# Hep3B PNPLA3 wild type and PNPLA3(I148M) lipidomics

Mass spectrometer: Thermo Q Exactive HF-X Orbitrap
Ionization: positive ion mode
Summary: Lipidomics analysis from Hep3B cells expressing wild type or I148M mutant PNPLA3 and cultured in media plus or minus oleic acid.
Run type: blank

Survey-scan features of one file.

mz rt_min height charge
212.1644 0.40 2.6e5 -
211.1803 0.40 2.2e5 -
611.0531 0.40 1.6e5 -
596.3781 0.40 1.4e5 3
289.2483 0.42 3.8e5 -
216.1957 0.42 3.3e5 -
567.0272 0.42 2.0e5 3
552.3514 0.42 2.0e5 3
537.6763 0.42 1.8e5 3
523.0009 0.42 1.7e5 3
581.7022 0.42 1.6e5 -
328.2479 0.42 1.4e5 -
396.2590 0.43 7.8e5 -
286.2374 0.43 7.0e5 -
290.2687 0.43 4.2e5 1
273.1677 0.43 3.4e5 -
214.1800 0.43 3.2e5 -
330.2635 0.43 3.1e5 -
268.2269 0.43 2.8e5 -
255.1587 0.43 2.5e5 -
342.2999 0.43 2.1e5 -
384.3467 0.43 2.1e5 -
775.4836 0.43 2.0e5 2
352.2458 0.43 1.8e5 -
717.6127 0.43 1.8e5 -
480.1569 0.43 1.8e5 -
328.2842 0.43 1.8e5 -
316.2480 0.43 1.7e5 -
586.4522 0.43 1.7e5 -
386.3259 0.43 1.6e5 -
709.4451 0.43 1.6e5 -
323.2578 0.43 1.6e5 -
344.2793 0.43 1.5e5 -
386.2896 0.43 1.5e5 -
363.2506 0.43 1.5e5 -
379.2458 0.43 1.5e5 -
316.2845 0.43 1.5e5 -
299.2325 0.43 1.4e5 -
344.3156 0.43 1.4e5 -
384.2950 0.43 1.4e5 -
